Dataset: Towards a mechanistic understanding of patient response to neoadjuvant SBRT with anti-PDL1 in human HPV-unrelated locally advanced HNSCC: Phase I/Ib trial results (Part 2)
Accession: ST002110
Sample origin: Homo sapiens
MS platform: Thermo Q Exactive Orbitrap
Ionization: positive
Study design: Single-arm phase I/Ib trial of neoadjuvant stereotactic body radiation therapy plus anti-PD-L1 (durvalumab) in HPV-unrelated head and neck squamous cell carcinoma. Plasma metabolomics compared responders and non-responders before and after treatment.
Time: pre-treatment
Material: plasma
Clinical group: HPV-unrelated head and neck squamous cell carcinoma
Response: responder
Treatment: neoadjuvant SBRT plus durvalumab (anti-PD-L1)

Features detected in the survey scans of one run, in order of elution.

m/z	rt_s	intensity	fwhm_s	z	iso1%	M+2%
131.049	42	1.9e5	2	-	-	-
103.054	42	1.8e5	2	-	-	-
469.999	42	1.8e5	1	-	-	-
115.075	42	8.8e4	3	-	-	-
111.521	42	6.4e4	2	-	-	-
212.143	42	5.0e5	73	-	-	-
733.833	42	4.4e5	2	-	-	-
719.819	42	3.9e5	2	-	-	-
806.802	42	3.5e5	2	-	-	-
287.979	42	3.3e5	2	-	-	-
331.007	42	3.1e5	2	-	-	-
336.944	42	2.8e5	2	-	-	-
291.975	42	2.0e5	2	-	-	-
195.123	42	1.9e5	1	-	-	-
217.104	42	1.9e5	1	-	-	-
239.148	42	1.6e5	1	-	-	-
789.872	42	1.2e5	2	-	-	-
544.822	42	9.4e4	2	-	-	-
539.868	42	2.8e5	3	-	-	-
135.003	42	2.1e5	1	-	-	-
863.720	42	1.9e5	1	-	-	-
90.507	42	1.5e5	3	-	-	-
261.131	42	1.5e5	1	-	-	-
862.723	42	1.1e5	1	-	-	-
739.790	42	1.1e5	2	-	-	-
335.977	42	9.2e4	2	-	-	-
677.784	43	3.8e5	3	-	-	-
125.986	43	1.6e5	2	-	-	-
139.018	43	1.5e5	2	-	-	-
541.863	43	1.2e5	3	-	-	-
314.962	43	9.7e4	3	-	-	-
111.039	43	3.0e5	7	-	-	-
124.087	43	4.5e4	5	-	-	-
716.699	43	1.5e5	6	-	-	-
80.948	43	1.2e5	2	-	-	-
313.426	43	9.1e4	4	-	-	-
293.910	43	5.8e4	5	-	-	-
293.413	43	4.0e4	1	-	-	-
188.058	44	6.7e4	4	-	-	-
522.840	44	6.4e4	2	-	-	-
757.726	44	6.2e4	5	-	-	-
319.941	44	6.0e4	3	-	-	-
642.737	44	5.1e4	2	-	-	-
174.042	44	5.0e4	2	-	-	-
191.057	44	4.6e4	2	-	-	-
655.801	44	3.6e5	4	1	23	-
367.892	44	2.5e5	4	2	25	-
376.878	44	2.5e5	4	-	-	-
219.040	44	2.3e5	4	-	-	-
487.871	44	2.1e5	4	-	-	-
633.752	44	1.9e5	4	-	-	-
189.066	44	1.9e5	3	-	-	-
687.828	44	1.9e5	7	-	-	-
187.050	44	1.8e5	3	-	-	-
342.957	44	1.8e5	4	-	-	-
657.819	44	1.4e5	3	-	-	-
643.237	44	1.2e5	3	2	58	-
444.851	44	1.2e5	6	-	-	-
426.843	44	1.0e5	2	-	-	-
445.861	44	8.2e4	3	-	-	-
403.850	44	7.3e4	3	-	-	-
641.737	44	6.3e4	2	-	-	-
148.063	44	6.0e4	2	-	-	-
118.051	44	3.8e4	3	-	-	-
377.377	44	3.8e5	4	2	36	-
148.039	44	2.1e5	4	-	-	-
292.912	44	1.9e5	4	-	-	-
272.951	44	1.4e5	3	-	-	-
673.812	44	1.3e5	3	-	-	-
401.994	44	1.3e5	3	-	-	-
486.864	44	7.0e4	5	-	-	-
143.070	44	4.7e4	3	-	-	-
169.086	44	3.2e4	2	-	-	-
133.105	45	4.3e5	2	-	-	-
717.700	45	2.2e5	6	1	39	-
317.948	45	1.2e5	3	-	-	-
171.100	45	1.1e5	63	-	-	-
375.878	45	9.8e4	4	-	-	-
300.946	45	8.6e4	4	-	-	-
714.700	45	7.8e4	4	-	-	-
112.519	45	6.2e4	2	-	-	-
159.055	45	5.5e4	3	-	-	-
181.049	45	5.3e4	3	-	-	-
124.039	45	3.6e4	4	-	-	-
102.034	45	5.2e5	8	-	-	-
75.080	45	9.8e4	5	-	-	-
363.975	45	4.6e4	2	-	-	-
300.201	45	4.9e4	2	-	-	-
94.065	45	3.2e4	2	-	-	-
748.697	46	1.9e5	5	1	29	43
758.728	46	5.3e4	5	-	-	-
99.055	46	4.2e4	3	-	-	-
209.153	46	3.4e4	3	-	-	-
183.020	46	6.9e4	7	-	-	-
249.018	46	4.6e4	7	-	-	-
747.697	46	6.9e4	5	-	-	-
97.514	46	4.9e4	5	-	-	-
240.008	46	3.1e4	3	-	-	-
218.978	46	1.6e5	6	-	-	-
851.770	46	9.9e4	4	-	-	-
176.953	46	9.2e4	7	-	-	-
322.949	46	9.1e4	6	-	-	-
142.948	46	7.3e4	5	-	-	-
141.989	46	6.5e4	10	-	-	-
298.052	46	4.4e4	3	-	-	-
899.696	46	4.2e4	2	-	-	-
177.952	47	2.1e5	6	-	-	-
304.024	47	6.4e4	8	-	-	-
109.022	47	5.7e4	5	-	-	-
150.996	47	5.1e4	6	-	-	-
544.801	47	4.1e4	3	-	-	-
166.954	47	4.1e4	5	-	-	-
70.013	47	3.5e4	2	-	-	-
795.849	47	3.2e5	2	1	34	-
262.997	47	2.1e5	21	-	-	-
110.522	47	7.3e4	10	-	-	-
255.231	47	6.7e4	63	-	-	-
306.912	47	5.5e4	3	-	-	-
152.071	47	5.0e4	4	-	-	-
895.689	47	4.6e4	6	-	-	-
193.965	47	4.5e4	5	-	-	-
898.697	47	4.5e4	3	-	-	-
256.042	47	5.1e5	2	-	-	-
463.960	47	3.9e5	4	-	-	-
863.721	47	2.7e5	4	1	45	-
462.962	47	2.6e5	5	-	-	-
167.013	47	2.3e5	7	-	-	-
181.014	47	2.1e5	6	-	-	-
174.957	47	2.0e5	6	-	-	-
763.828	47	1.7e5	2	-	-	-
122.547	47	1.6e5	3	-	-	-
115.086	47	1.6e5	5	-	-	-
423.008	47	1.6e5	9	-	-	-
451.006	47	1.4e5	3	-	-	-
862.724	47	1.4e5	5	-	-	-
272.007	47	1.3e5	6	-	-	-
133.097	47	1.3e5	4	-	-	-
137.046	47	1.2e5	2	-	-	-
169.006	47	1.1e5	9	-	-	-
495.930	47	1.1e5	5	-	-	-
329.006	47	1.0e5	14	-	-	-
123.040	47	1.0e5	9	-	-	-
258.980	47	1.0e5	3	-	-	-
464.956	47	9.6e4	11	-	-	-
183.010	47	8.9e4	6	-	-	-
313.034	47	8.8e4	5	-	-	-
431.000	47	7.6e4	3	-	-	-
295.024	47	7.4e4	3	-	-	-
643.034	47	7.2e4	2	-	-	-
132.035	47	7.2e4	4	-	-	-
124.956	47	7.1e4	9	-	-	-
96.515	47	7.0e4	20	-	-	-
760.674	47	6.7e4	2	-	-	-
174.953	47	6.7e4	4	-	-	-
138.995	47	6.2e4	6	-	-	-
348.937	47	6.1e4	5	-	-	-
213.982	47	6.1e4	5	-	-	-
107.518	47	6.1e4	7	-	-	-
165.983	47	6.0e4	7	-	-	-
860.720	47	5.9e4	5	-	-	-
96.044	47	5.3e4	5	-	-	-
142.984	47	5.0e4	3	-	-	-
103.086	47	5.0e4	6	-	-	-
114.017	47	4.9e4	7	-	-	-
217.979	47	4.8e4	8	-	-	-
112.024	47	4.7e4	2	-	-	-
132.048	47	4.3e4	5	-	-	-
181.049	47	3.9e4	2	-	-	-
163.039	47	3.7e4	6	-	-	-
131.533	48	5.2e5	3	-	-	-
216.981	48	4.3e5	6	-	-	-
117.102	48	4.2e5	2	-	-	-
91.006	48	3.8e5	5	-	-	-
112.021	48	3.4e5	6	-	-	-
87.092	48	2.7e5	3	-	-	-
172.004	48	2.4e5	8	-	-	-
106.086	48	2.0e5	2	-	-	-
172.956	48	1.7e5	6	-	-	-
333.001	48	1.6e5	6	-	-	-
210.009	48	1.6e5	6	-	-	-
97.076	48	1.5e5	10	-	-	-
99.092	48	1.4e5	4	-	-	-
135.003	48	1.4e5	3	-	-	-
252.972	48	1.1e5	4	-	-	-
215.983	48	1.1e5	7	-	-	-
460.961	48	8.7e4	5	-	-	-
129.102	48	7.6e4	3	-	-	-
109.521	48	7.5e4	5	-	-	-
307.910	48	7.4e4	3	-	-	-
561.937	48	5.8e4	6	-	-	-
134.928	48	5.6e4	6	-	-	-
132.983	48	5.5e4	6	-	-	-
719.855	48	5.5e4	4	-	-	-
152.995	48	5.2e4	6	-	-	-
162.034	48	4.9e4	2	-	-	-
100.957	48	4.6e4	8	-	-	-
143.997	48	4.2e4	4	-	-	-
178.949	48	3.9e4	6	-	-	-
354.284	48	3.9e4	3	-	-	-
497.927	48	3.6e4	3	-	-	-
